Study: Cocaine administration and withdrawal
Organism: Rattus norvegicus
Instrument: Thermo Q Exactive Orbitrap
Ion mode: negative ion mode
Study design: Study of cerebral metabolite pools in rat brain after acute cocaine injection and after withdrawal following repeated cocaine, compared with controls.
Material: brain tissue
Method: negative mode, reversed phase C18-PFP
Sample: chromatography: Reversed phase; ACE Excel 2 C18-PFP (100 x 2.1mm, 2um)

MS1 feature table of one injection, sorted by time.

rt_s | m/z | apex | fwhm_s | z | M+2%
117 | 536.2 | 1.1e4 | 2 | 1 | -
117 | 351.1 | 1.1e4 | 3 | - | -
117 | 862.1 | 9.8e3 | 4 | - | -
117 | 328.3 | 9.3e3 | 2 | - | -
117 | 870.1 | 8.6e3 | 4 | - | -
117 | 803.3 | 8.3e3 | 2 | - | -
117 | 722.2 | 8.0e3 | 3 | - | -
117 | 349.2 | 7.5e3 | 2 | - | -
117 | 868.1 | 7.4e3 | 3 | - | -
117 | 535.4 | 7.3e3 | 3 | - | -
117 | 205.1 | 7.2e3 | 2 | - | -
117 | 487.1 | 6.6e3 | 4 | - | -
117 | 272.2 | 6.5e3 | 4 | - | -
117 | 303.2 | 6.3e3 | 4 | - | -
117 | 861.2 | 6.2e3 | 2 | - | -
118 | 675.3 | 1.2e4 | 2 | 1 | -
118 | 459.1 | 1.2e4 | 3 | 1 | -
118 | 556.3 | 9.7e3 | 4 | - | -
118 | 721.2 | 7.7e3 | 2 | - | -
118 | 335.1 | 6.4e3 | 2 | - | -
118 | 449.2 | 6.0e3 | 4 | - | -
118 | 359.2 | 5.7e3 | 5 | - | -
118 | 387.1 | 1.5e4 | 2 | - | -
118 | 358.2 | 1.3e4 | 3 | - | -
118 | 574.1 | 9.6e3 | 2 | 1 | -
118 | 409.1 | 8.8e3 | 2 | - | -
118 | 388.1 | 8.7e3 | 2 | - | -
118 | 576.1 | 8.1e3 | 2 | 1 | -
118 | 741.1 | 7.7e3 | 3 | 1 | -
118 | 402.2 | 7.1e3 | 2 | - | -
118 | 279.2 | 6.9e3 | 3 | - | -
118 | 606.2 | 6.7e3 | 3 | 1 | -
118 | 927.2 | 6.6e3 | 2 | - | -
118 | 389.2 | 6.4e3 | 2 | - | -
118 | 682.4 | 5.9e3 | 3 | - | -
119 | 445.1 | 1.1e4 | 2 | 1 | -
119 | 653.5 | 6.1e3 | 4 | - | -
119 | 489.1 | 3.2e4 | 2 | 1 | -
119 | 134.0 | 2.4e4 | 1 | - | -
120 | 266.0 | 2.6e4 | 2 | - | -
120 | 304.2 | 2.3e4 | 2 | 1 | -
120 | 306.1 | 8.6e3 | 2 | - | -
120 | 283.2 | 9.1e3 | 4 | - | -
120 | 745.1 | 7.4e3 | 3 | 1 | -
120 | 728.2 | 6.3e3 | 3 | - | -
121 | 477.2 | 1.1e4 | 2 | - | -
121 | 716.3 | 9.0e3 | 3 | 1 | -
121 | 725.0 | 9.0e3 | 4 | - | -
121 | 681.3 | 6.9e3 | 6 | - | -
121 | 694.5 | 3.6e4 | 2 | 1 | -
121 | 194.0 | 2.4e4 | 2 | - | -
121 | 267.1 | 1.2e4 | 3 | - | -
122 | 251.2 | 1.1e4 | 2 | - | -
122 | 592.2 | 9.0e3 | 4 | - | -
122 | 402.2 | 7.3e3 | 3 | 1 | -
122 | 590.3 | 1.6e4 | 2 | 1 | -
122 | 199.1 | 9.9e3 | 2 | - | -
122 | 475.1 | 8.1e3 | 4 | - | -
123 | 313.1 | 2.7e4 | 2 | 1 | -
123 | 680.3 | 1.6e4 | 4 | - | -
123 | 416.2 | 4.5e4 | 2 | 1 | -
123 | 311.1 | 2.1e4 | 2 | - | -
123 | 810.2 | 1.7e4 | 3 | 1 | 27
123 | 178.1 | 1.2e4 | 2 | - | -
123 | 312.1 | 1.1e4 | 2 | - | -
124 | 173.1 | 3.9e4 | 2 | - | -
124 | 175.1 | 2.5e4 | 2 | - | -
124 | 174.1 | 2.2e4 | 2 | - | -
124 | 425.2 | 9.7e3 | 2 | - | -
124 | 406.2 | 8.0e3 | 2 | - | -
124 | 477.1 | 6.2e3 | 2 | - | -
124 | 411.1 | 1.9e4 | 2 | - | -
124 | 776.4 | 1.4e4 | 2 | - | -
124 | 930.1 | 1.0e4 | 1 | - | -
124 | 438.0 | 8.5e3 | 3 | - | -
124 | 179.1 | 7.7e3 | 3 | - | -
124 | 430.2 | 6.4e3 | 3 | - | -
124 | 777.1 | 4.5e4 | 2 | 1 | 23
124 | 540.2 | 2.2e4 | 2 | 1 | -
124 | 755.2 | 9.3e3 | 3 | 1 | 29
124 | 616.1 | 6.6e3 | 2 | - | -
125 | 182.0 | 2.0e4 | 2 | - | -
125 | 138.1 | 9.5e3 | 2 | - | -
125 | 261.1 | 5.9e3 | 3 | - | -
125 | 680.3 | 2.7e4 | 2 | 1 | -
125 | 549.2 | 2.7e4 | 2 | 1 | -
125 | 502.1 | 9.4e3 | 2 | 1 | -
125 | 315.2 | 8.4e3 | 3 | - | -
125 | 217.1 | 6.4e3 | 2 | - | -
125 | 455.3 | 6.0e3 | 2 | - | -
126 | 395.2 | 1.7e4 | 1 | - | -
126 | 766.0 | 1.3e4 | 2 | 1 | -
126 | 129.1 | 9.4e3 | 3 | - | -
126 | 632.3 | 8.4e3 | 2 | 1 | -
126 | 434.2 | 7.5e3 | 3 | - | -
126 | 201.2 | 6.1e3 | 2 | - | -
126 | 267.2 | 5.7e3 | 3 | - | -
127 | 363.1 | 3.9e4 | 2 | 1 | -
127 | 790.7 | 1.9e4 | 2 | - | -
127 | 488.3 | 8.8e3 | 3 | - | -
127 | 221.2 | 8.3e3 | 2 | - | -
127 | 314.1 | 8.0e3 | 3 | - | -
127 | 689.7 | 7.1e3 | 3 | - | -
127 | 691.1 | 6.9e3 | 4 | - | -
127 | 165.1 | 3.9e4 | 2 | 1 | -
127 | 864.0 | 3.3e4 | 3 | 1 | -
127 | 236.1 | 2.4e4 | 2 | 1 | -
127 | 537.1 | 2.0e4 | 2 | 1 | 28
127 | 514.3 | 1.8e4 | 3 | - | -
127 | 677.2 | 1.7e4 | 2 | 1 | -
127 | 348.1 | 1.2e4 | 3 | - | -
127 | 726.1 | 9.0e3 | 2 | 1 | -
127 | 424.0 | 6.8e3 | 3 | - | -
127 | 886.1 | 6.4e3 | 3 | 1 | -
128 | 260.1 | 2.6e4 | 2 | - | -
128 | 675.2 | 1.9e4 | 2 | 1 | -
128 | 164.1 | 1.4e4 | 2 | - | -
128 | 212.1 | 7.1e3 | 2 | - | -
128 | 576.3 | 1.6e4 | 2 | 1 | -
128 | 846.2 | 1.1e4 | 4 | - | -
128 | 615.0 | 5.8e3 | 3 | - | -
129 | 288.2 | 2.1e4 | 2 | 1 | -
129 | 545.0 | 1.9e4 | 2 | - | -
129 | 707.1 | 9.6e3 | 3 | 1 | -
129 | 637.2 | 7.3e3 | 3 | - | -
129 | 757.3 | 6.6e3 | 3 | - | -
129 | 706.1 | 5.9e3 | 2 | - | -
129 | 527.2 | 5.8e3 | 3 | - | -
129 | 644.9 | 4.2e4 | 2 | 1 | -
129 | 875.0 | 3.6e4 | 2 | 1 | -
129 | 735.1 | 2.8e4 | 2 | 1 | -
129 | 737.3 | 1.5e4 | 2 | - | -
129 | 378.2 | 1.2e4 | 5 | - | -
129 | 598.2 | 1.1e4 | 3 | 1 | -
129 | 773.9 | 9.9e3 | 2 | - | -
129 | 874.3 | 9.4e3 | 4 | - | -
129 | 800.9 | 7.9e3 | 2 | - | -
129 | 671.9 | 6.5e3 | 3 | - | -
130 | 194.1 | 3.9e4 | 2 | 1 | -
130 | 943.8 | 3.3e4 | 2 | 1 | 20
130 | 752.1 | 2.9e4 | 3 | 1 | -
130 | 772.5 | 2.8e4 | 4 | - | -
130 | 795.5 | 2.0e4 | 2 | - | -
130 | 557.9 | 1.5e4 | 3 | - | -
130 | 392.0 | 1.3e4 | 2 | - | -
130 | 811.5 | 1.2e4 | 2 | - | -
130 | 587.2 | 1.2e4 | 2 | - | -
130 | 810.2 | 8.4e3 | 3 | - | -
130 | 745.1 | 7.2e3 | 3 | - | -
130 | 966.3 | 6.2e3 | 3 | 1 | -
130 | 270.2 | 5.8e3 | 4 | - | -
130 | 797.0 | 2.5e4 | 2 | 1 | -
130 | 726.9 | 1.8e4 | 2 | 1 | -
130 | 795.0 | 1.6e4 | 5 | - | -
130 | 454.1 | 1.2e4 | 3 | - | -
130 | 952.9 | 1.1e4 | 3 | 1 | -
130 | 315.3 | 9.5e3 | 2 | - | -
130 | 283.2 | 8.3e3 | 6 | 1 | -
130 | 297.3 | 8.0e3 | 2 | - | -
130 | 744.2 | 7.2e3 | 2 | - | -
130 | 955.1 | 6.8e3 | 6 | 1 | -
130 | 884.0 | 6.7e3 | 2 | - | -
130 | 751.1 | 6.6e3 | 2 | - | -
130 | 360.2 | 6.4e3 | 6 | - | -
130 | 303.4 | 6.2e3 | 2 | - | -
130 | 724.9 | 6.1e3 | 6 | - | -
130 | 395.3 | 4.5e4 | 2 | 1 | -
130 | 603.8 | 2.7e4 | 2 | 1 | -
130 | 796.2 | 1.3e4 | 3 | - | -
130 | 720.2 | 1.1e4 | 3 | - | -
130 | 879.3 | 1.0e4 | 4 | 1 | -
130 | 658.1 | 8.1e3 | 2 | - | -
130 | 254.0 | 8.0e3 | 2 | - | -
130 | 761.1 | 7.8e3 | 2 | - | -
130 | 462.3 | 7.3e3 | 7 | - | -
130 | 857.4 | 6.7e3 | 2 | - | -
130 | 557.3 | 6.1e3 | 4 | - | -
130 | 521.3 | 5.8e3 | 3 | - | -
130 | 766.2 | 5.8e3 | 4 | - | -
131 | 439.3 | 5.0e4 | 2 | 1 | 10
131 | 647.5 | 4.3e4 | 2 | - | -
131 | 859.3 | 4.1e4 | 2 | 1 | -
131 | 731.3 | 2.9e4 | 2 | - | -
131 | 275.1 | 2.9e4 | 2 | - | -
131 | 349.2 | 1.9e4 | 4 | - | -
131 | 473.1 | 1.8e4 | 2 | 1 | -
131 | 686.4 | 1.8e4 | 2 | - | -
131 | 314.1 | 1.6e4 | 2 | - | -
131 | 438.2 | 1.6e4 | 2 | - | -
131 | 596.3 | 1.5e4 | 2 | - | -
131 | 253.1 | 1.3e4 | 2 | - | -
131 | 588.1 | 1.3e4 | 3 | - | -
131 | 626.1 | 1.2e4 | 3 | - | -
131 | 597.3 | 1.1e4 | 2 | - | -
131 | 663.2 | 1.1e4 | 2 | - | -
131 | 878.5 | 9.9e3 | 4 | - | -
131 | 455.2 | 9.2e3 | 2 | - | -
131 | 730.2 | 8.5e3 | 2 | - | -
131 | 869.1 | 8.3e3 | 2 | - | -
131 | 523.2 | 8.2e3 | 2 | - | -
